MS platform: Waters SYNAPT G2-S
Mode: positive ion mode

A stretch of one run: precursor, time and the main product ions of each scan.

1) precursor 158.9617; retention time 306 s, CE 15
103.0521   100
107.0849   48
112.6664   42

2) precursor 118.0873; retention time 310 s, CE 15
107.7558   100

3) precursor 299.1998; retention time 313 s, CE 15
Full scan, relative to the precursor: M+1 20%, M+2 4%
104.0513   46
105.0706   38
115.9411   46
129.0725   46
131.0845   68
133.1024   58
141.0733   34
143.0871   72
145.0993   40
153.0681   65
154.0800   59
155.0838   45
158.1100   69
159.1198   34
161.9755   68
169.1034   92
174.1375   48
183.0818   51
191.0668   44
193.9088   54
201.1261   46
212.0735   56
215.0080   37
219.0690   34
222.9019   45
245.0856   46
253.1955   100
292.2990   37

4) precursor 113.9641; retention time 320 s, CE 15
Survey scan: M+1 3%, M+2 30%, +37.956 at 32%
105.9234   100

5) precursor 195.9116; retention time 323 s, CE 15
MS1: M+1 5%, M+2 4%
110.0705   45
127.0493   51
136.9393   38
138.9657   100
139.0816   43
152.0526   49
154.0783   49
155.0622   36

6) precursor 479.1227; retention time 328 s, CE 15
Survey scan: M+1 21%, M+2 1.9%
110.0687   7
139.9582   8
152.0331   10
153.0215   7
206.0374   8
228.0775   8
244.1240   8
259.1661   7
303.0897   100
303.1557   15
304.0900   14
304.1201   8
305.0204   8
306.1740   12
338.4012   8
343.1369   8
357.0073   9
364.9880   8
381.2274   8
383.9133   13
416.2936   10
423.2252   8
429.2983   19
430.0275   8
442.1170   9
461.3214   11
476.2428   15
479.1261   26

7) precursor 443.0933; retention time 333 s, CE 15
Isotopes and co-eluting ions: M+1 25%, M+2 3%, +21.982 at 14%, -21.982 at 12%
100.0747   45
118.0632   59
157.8274   43
161.0988   48
165.0863   39
173.2124   40
183.1125   45
187.0058   55
187.1349   40
201.1198   36
208.0874   45
210.0346   36
249.8949   45
267.1109   95
268.1327   59
300.1943   47
308.0663   69
309.0796   36
311.9180   36
314.7671   67
320.7000   64
328.2238   100
331.2261   45
340.2565   38
348.2894   38
355.8351   36
400.1600   47
413.1685   38

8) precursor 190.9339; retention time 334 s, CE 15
105.0676   63
110.0705   78
115.0556   100
121.0549   27
127.0557   63
131.0479   73
135.0446   55
147.0793   27
156.0794   29
164.9027   53
188.0615   82

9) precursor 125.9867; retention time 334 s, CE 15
102.0468   100

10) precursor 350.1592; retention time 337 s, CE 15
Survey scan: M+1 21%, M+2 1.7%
100.9535   96
109.0754   89
118.0973   43
119.0459   40
119.0874   66
120.9837   51
121.9840   40
125.0235   81
126.9724   44
130.0736   45
162.0596   64
163.0779   53
176.9632   72
204.8310   64
208.7791   100
209.0476   66
217.0706   43
225.0543   51
242.9756   57
248.1050   96
248.8272   40
254.7349   40
257.0666   40
267.9755   40
279.0988   51
311.1621   66
315.1651   83
316.1570   47

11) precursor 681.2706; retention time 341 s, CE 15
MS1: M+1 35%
203.0533   6
361.0734   100
362.0696   5
362.0805   4
681.2701   39

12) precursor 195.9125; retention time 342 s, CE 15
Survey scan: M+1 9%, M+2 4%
106.0650   45
108.0523   50
111.0724   98
113.1227   42
113.9645   35
124.0100   52
129.0711   77
141.0701   50
141.9915   38
142.0174   100
155.0825   49
156.9703   35
171.0816   75

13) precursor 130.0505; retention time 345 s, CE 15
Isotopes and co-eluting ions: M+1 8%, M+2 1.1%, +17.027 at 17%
130.0649   100

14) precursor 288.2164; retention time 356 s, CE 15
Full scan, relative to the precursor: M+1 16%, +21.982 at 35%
108.9983   47
112.0374   40
115.0535   44
121.0662   67
128.0649   100
129.0569   40
134.0951   30
137.0953   37
139.0529   38
145.1020   30
152.0632   82
153.0373   30
172.1237   52
176.1064   36
178.0989   53
183.0961   45
187.0670   47
189.0722   60
193.0835   45
203.1065   48
206.9737   45
213.1247   30
228.0659   48
235.8197   44
240.1487   51
245.1200   33
271.2070   34
284.1537   41

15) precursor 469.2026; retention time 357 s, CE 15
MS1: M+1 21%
165.0915   9
293.1717   100
293.7387   3
294.1724   13
294.1776   15
296.1234   9

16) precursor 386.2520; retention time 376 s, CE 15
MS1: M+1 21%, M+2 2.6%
123.0809   20
144.0899   27
144.1031   21
161.0595   38
172.0749   23
173.0654   20
177.1257   21
184.0199   47
187.1475   27
200.0793   34
209.0884   22
209.0993   29
209.1173   21
215.0078   29
221.0879   31
225.0954   23
229.1959   24
245.1194   21
267.1262   23
274.0960   26
275.0804   28
299.1974   27
301.2353   43
303.0082   23
320.1161   26
325.0336   23
328.0751   23
386.2563   100

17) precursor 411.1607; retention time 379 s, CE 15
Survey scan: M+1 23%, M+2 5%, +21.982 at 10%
106.9772   46
119.0837   51
131.0882   64
133.1002   51
135.0821   93
135.1148   49
137.0721   53
173.1316   57
180.0288   46
189.0629   46
191.1034   59
214.9918   46
216.0781   61
217.0323   46
225.1601   49
227.1090   67
235.1343   86
235.9967   46
237.1475   100
239.1597   63
245.1529   63
255.0887   50
269.0266   53
279.1302   46
283.1066   53
305.7280   91
319.0253   47
337.2549   63

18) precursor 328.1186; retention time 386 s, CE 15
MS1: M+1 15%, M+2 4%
108.0230   4
109.0283   8
110.0327   8
119.0851   4
131.0499   5
144.1028   10
145.1083   4
165.0912   71
166.0941   100
167.0939   8
167.1006   4
183.0999   21
184.1049   47
185.1022   3
185.1087   4
269.1312   3

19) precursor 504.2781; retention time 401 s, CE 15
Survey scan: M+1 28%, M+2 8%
123.1162   3
159.0298   3
269.1711   5
320.1357   7
328.1837   4
329.1711   100
330.1693   11
330.1756   13
331.1810   5
362.3310   3
504.2790   73

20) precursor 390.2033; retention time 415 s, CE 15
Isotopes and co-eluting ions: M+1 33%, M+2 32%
119.0870   57
127.8849   37
130.0519   34
131.0863   55
133.1003   100
135.1201   27
149.0222   32
149.0266   26
149.9971   39
153.0752   35
165.9944   27
189.0961   29
189.1246   25
211.0049   25
217.1153   30
242.0867   51
250.0559   24
259.8349   26
265.1591   29
290.0844   33
308.1542   33
308.1825   41
319.0411   25
343.4158   34
345.1915   29
373.1538   35
373.2468   36
390.2025   29

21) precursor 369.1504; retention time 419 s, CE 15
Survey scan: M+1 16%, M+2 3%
107.0865   55
121.0665   33
121.1040   31
133.1010   100
139.0763   31
143.0839   42
156.0955   52
157.1005   38
160.0728   64
166.0854   36
170.9930   40
175.0435   42
175.1476   36
176.1148   33
188.7832   49
199.0145   36
200.0393   60
217.1589   36
223.1479   66
240.0509   38
241.1224   47
260.1026   34
269.7360   34
286.9357   32
312.1684   32
327.1375   32
329.1248   47
355.2618   40

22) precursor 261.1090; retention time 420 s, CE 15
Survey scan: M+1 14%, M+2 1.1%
120.0840   34
122.0247   36
131.0849   47
133.9363   45
137.0271   53
144.0611   34
144.0829   42
146.1066   100
148.9897   44
153.1269   68
155.0880   41
157.1908   42
159.1205   33
161.0948   30
171.1159   38
174.0904   32
178.0755   30
179.0384   30
179.0626   56
187.0753   35
198.9921   45
201.1719   36
217.0528   62
217.0981   70
218.1176   50
220.0529   35
228.1070   39
237.0256   56

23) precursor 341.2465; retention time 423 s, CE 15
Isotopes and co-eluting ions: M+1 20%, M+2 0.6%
103.0548   71
106.0740   35
119.0837   31
123.0412   55
135.0799   53
141.0238   38
141.0681   100
144.0998   68
159.1341   65
163.1133   35
169.1008   35
173.1259   40
173.1344   34
185.0646   44
186.1419   83
193.1023   41
198.1388   34
209.1358   31
230.0818   33
239.1774   43
269.1077   41
275.0956   33
282.2279   31
283.1429   31
301.0760   68
301.1220   47
302.0714   41
324.2990   40

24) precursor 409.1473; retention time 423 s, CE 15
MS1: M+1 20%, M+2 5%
115.9292   85
126.0222   47
138.9923   100
145.1017   46
149.0977   41
157.1058   54
167.1385   46
172.1209   71
184.1196   51
191.1422   47
192.8795   76
196.0447   59
198.1275   46
199.8041   42
209.1141   75
209.1194   71
212.1046   61
227.1823   81
248.1323   51
249.1629   42
251.0743   53
281.1423   49
307.0502   47
315.9859   51
354.2493   47
367.1394   46
368.1385   42
371.1164   45

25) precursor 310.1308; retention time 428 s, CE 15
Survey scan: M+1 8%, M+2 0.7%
105.0720   33
113.9396   33
117.0699   44
119.0856   94
124.1146   59
143.0888   40
145.1010   50
146.0724   35
154.0609   56
159.0771   63
161.0596   100
161.0955   71
163.0715   50
167.0808   37
178.0784   48
181.0660   46
183.1154   37
209.8696   37
210.0981   40
214.1341   35
215.0271   44
217.1048   58
226.8728   40
245.1498   37
250.8998   79
265.1355   52
267.1681   35
295.1729   50

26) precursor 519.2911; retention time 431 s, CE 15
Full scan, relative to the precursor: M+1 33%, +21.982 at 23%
115.9407   10
122.1048   11
126.9898   11
134.1045   10
185.0106   18
199.0213   41
209.9046   10
211.0273   19
215.1139   12
217.0285   10
217.1232   11
229.2376   16
242.9346   13
281.1101   15
324.8295   12
343.1840   14
343.2178   53
345.1057   21
345.2371   15
362.9922   18
367.2292   12
434.1975   20
435.0752   11
439.9073   11
447.2913   100
448.2970   15
496.8488   13
519.2854   56

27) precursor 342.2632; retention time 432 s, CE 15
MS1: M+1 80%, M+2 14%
124.9888   36
133.1039   60
142.0797   42
143.0845   42
157.0513   57
160.1172   43
162.0506   49
182.0112   43
183.1154   36
187.1163   66
192.0924   34
194.1060   55
201.0564   34
201.8861   51
203.1055   66
213.1592   47
222.0427   47
227.0388   40
241.8440   49
254.2003   36
255.1217   74
260.1380   47
282.1329   55
283.1875   66
285.1180   53
295.2096   59
297.1696   100
328.1653   42

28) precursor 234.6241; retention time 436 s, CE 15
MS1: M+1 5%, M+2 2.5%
109.0645   54
119.0874   92
124.0749   57
131.0722   43
132.9037   62
134.0931   43
135.0822   54
136.8933   68
148.0842   56
161.0283   43
164.1207   57
172.1122   57
179.1036   100
189.0707   70
190.0776   78
195.1411   38
196.1427   92
217.1607   64

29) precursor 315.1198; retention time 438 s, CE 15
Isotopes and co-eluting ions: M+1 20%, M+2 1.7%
119.0969   21
127.0536   34
134.8677   39
139.9190   26
150.9012   21
150.9695   23
162.1398   24
171.1847   26
174.0460   29
182.8936   20
203.2599   20
207.0522   30
223.1057   36
226.7987   20
232.8954   42
256.7301   33
269.0612   20
277.8128   48
279.7281   21
281.8247   20
285.3008   33
296.1067   27
297.1552   23
297.1861   22
301.6989   23
307.8642   30
310.7361   30
315.1188   100

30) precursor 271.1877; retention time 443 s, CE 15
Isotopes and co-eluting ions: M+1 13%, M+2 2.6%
117.0689   39
119.0587   17
119.0868   47
129.0693   15
131.0853   14
133.1030   14
143.0883   26
148.1003   24
150.9168   23
155.8621   21
157.0869   19
157.1060   18
159.1066   13
161.1316   16
165.1284   21
171.1161   29
173.1295   14
175.1500   14
188.1178   18
195.1172   22
199.1500   22
203.1041   29
205.1599   17
249.9191   21
255.0974   20
255.2090   14
257.1084   22
271.1893   100

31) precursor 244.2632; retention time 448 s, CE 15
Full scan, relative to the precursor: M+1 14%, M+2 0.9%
119.0159   42
122.9767   72
124.1024   60
133.0661   86
145.0992   88
177.9995   51
183.0680   60
185.0982   67
187.1143   93
191.0080   100
193.0995   74
217.1551   86
230.0722   60

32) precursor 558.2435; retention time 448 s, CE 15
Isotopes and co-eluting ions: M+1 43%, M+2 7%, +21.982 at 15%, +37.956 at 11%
142.9382   72
147.1154   22
157.0074   53
175.1501   28
227.0899   21
241.1175   28
255.2113   52
310.8073   38
325.1416   56
330.4024   28
344.9603   28
372.2408   21
382.2309   38
383.6631   22
438.2816   30
438.2907   100
460.2765   38
464.3921   34
482.2599   37
490.1075   21
506.0029   24
506.3107   35
515.0483   29
518.1353   22
521.0588   21
540.6072   93

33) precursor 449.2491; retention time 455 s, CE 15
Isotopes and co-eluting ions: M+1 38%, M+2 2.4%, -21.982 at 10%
126.9838   13
135.0796   15
175.0177   10
184.8890   7
195.0701   9
205.9971   8
236.9689   10
243.1758   7
251.1264   8
285.2325   8
322.1887   17
337.0228   8
337.0308   8
340.2685   8
351.7160   13
362.8162   8
365.1049   13
375.1451   12
392.1133   8
393.0941   8
401.1974   9
403.3190   20
431.2388   37
432.2387   23
432.2496   18
432.3126   8
442.1011   9
449.2495   100

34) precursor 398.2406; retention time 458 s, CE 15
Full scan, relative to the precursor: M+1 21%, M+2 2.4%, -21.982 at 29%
398.2405   100

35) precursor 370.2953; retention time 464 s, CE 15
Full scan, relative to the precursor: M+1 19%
133.8277   27
144.1008   39
144.9725   55
149.0418   43
152.0369   29
170.9943   33
171.9992   27
191.1403   63
196.1113   100
196.9134   41
197.1343   29
201.1649   43
210.1488   49
215.1846   43
229.1008   33
240.0894   31
258.8268   51
288.2915   27
312.1978   37
337.2868   39
370.2933   49

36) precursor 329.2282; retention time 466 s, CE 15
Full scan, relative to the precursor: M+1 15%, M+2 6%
104.0491   19
116.9739   14
210.1322   20
212.2022   13
227.1972   30
271.1229   15
274.0652   17
285.2033   27
286.2199   20
296.8445   20
318.3105   14
326.0735   13
329.2326   100

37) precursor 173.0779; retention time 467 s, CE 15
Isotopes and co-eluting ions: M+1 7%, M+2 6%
115.0562   57
117.0747   57
130.0646   57
133.0629   100
145.0783   71
146.0923   57
146.0991   86

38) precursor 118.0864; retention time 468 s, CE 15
107.6308   100
113.0643   86

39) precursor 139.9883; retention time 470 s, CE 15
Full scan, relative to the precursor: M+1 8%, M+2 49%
125.0503   100

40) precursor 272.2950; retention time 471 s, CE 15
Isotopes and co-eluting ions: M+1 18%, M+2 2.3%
169.0894   100
173.0623   100
197.1183   88
198.1063   100
198.1263   64
255.2907   60
270.0402   96

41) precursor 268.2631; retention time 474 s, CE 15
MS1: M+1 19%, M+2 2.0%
108.0079   4
111.1072   4
126.8912   4
133.0636   3
139.1281   4
140.1662   3
147.9471   4
148.9019   4
149.0401   7
150.0932   6
171.0819   4
173.9208   5
183.9935   5
191.0368   4
191.9381   3
195.2499   6
203.1010   6
204.8992   4
205.1906   6
208.1766   4
210.8664   8
211.2052   4
236.9756   3
248.7458   4
261.0238   5
264.7178   3
265.2177   6
268.2629   100

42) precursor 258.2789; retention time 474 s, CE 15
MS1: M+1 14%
109.1028   55
111.0855   40
115.9624   37
117.0003   35
137.0835   100
156.0925   65
157.1490   56
175.1096   56
177.0941   49
183.0802   81
196.0421   47
199.0732   53
199.9901   53
211.0584   47
216.1283   49

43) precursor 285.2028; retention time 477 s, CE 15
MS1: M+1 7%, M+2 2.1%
104.0901   28
128.9602   30
130.1293   68
130.8434   42
132.0238   25
132.0720   100
138.8196   30
147.9274   31
153.9616   28
183.8468   31
189.8936   46
195.2159   30
200.0830   35
213.0488   30
218.1486   45
219.9401   32
221.0093   42
232.9175   45
240.2414   28
246.1247   55
249.7849   33
254.8133   32
267.1006   27
273.3049   26
275.2490   68
277.0521   31
278.0146   28
280.2275   35

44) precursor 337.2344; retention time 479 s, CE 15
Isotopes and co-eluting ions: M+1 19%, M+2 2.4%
127.0377   5
135.1190   5
142.1215   13
189.1727   6
211.0650   6
233.2795   8
252.1248   5
262.9149   6
265.1388   8
311.0793   5
337.2335   100

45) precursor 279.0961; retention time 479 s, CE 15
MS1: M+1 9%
106.0629   18
107.0842   8
112.9926   15
126.0206   10
132.0838   16
134.0981   33
135.1009   9
142.9487   9
157.8933   11
170.0542   12
171.0075   10
173.0082   11
173.0556   29
173.1087   13
195.9716   8
198.0878   11
201.0481   100
202.0477   15
202.1018   8
275.1503   11
279.0949   8

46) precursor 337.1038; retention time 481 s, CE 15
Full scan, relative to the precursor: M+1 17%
103.0902   10
124.8321   7
125.0160   8
157.9701   11
161.8254   8
185.0648   12
207.9834   8
219.1151   11
227.2609   9
240.9703   9
246.1090   7
272.7268   7
280.7115   9
286.0024   7
293.1180   10
300.9074   11
305.2258   9
305.7582   7
308.8477   13
309.9335   8
310.7382   7
317.0419   7
320.9153   7
328.7899   9
331.7315   11
332.3567   7
333.1741   16
337.1029   100

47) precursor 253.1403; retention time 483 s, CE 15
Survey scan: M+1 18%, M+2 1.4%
115.9634   44
148.1086   75
173.0945   100
193.0943   72

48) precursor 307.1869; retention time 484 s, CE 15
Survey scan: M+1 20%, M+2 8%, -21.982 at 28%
110.9791   44
144.9084   44
153.0539   94
184.8913   53
219.1699   100
224.1207   91
267.1155   56
307.1896   47

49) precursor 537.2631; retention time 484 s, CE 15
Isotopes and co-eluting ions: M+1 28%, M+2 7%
118.9706   58
183.0030   53
186.9121   53
227.1794   58
229.0946   42
254.2251   44
255.1537   78
278.0531   42
295.1167   58
339.1508   53
354.8378   86
361.2352   100
396.7031   44
397.1623   50
495.1656   44

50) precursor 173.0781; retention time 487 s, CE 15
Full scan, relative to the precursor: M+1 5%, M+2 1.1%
129.0734   100
161.1199   76

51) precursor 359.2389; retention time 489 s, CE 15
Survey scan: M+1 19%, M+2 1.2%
104.8596   3
111.9263   2
115.9364   1
123.1431   2
126.9428   2
134.8815   4
162.1647   1
181.8841   2
190.1706   2
200.8316   2
215.8845   2
217.8761   2
240.9214   2
242.0289   2
259.7319   2
263.9305   2
278.7836   1
285.2323   2
287.0956   1
287.7107   2
303.2630   2
326.6507   2
333.6529   2
349.0811   2
350.9660   3
351.4247   2
354.1277   1
359.2383   100
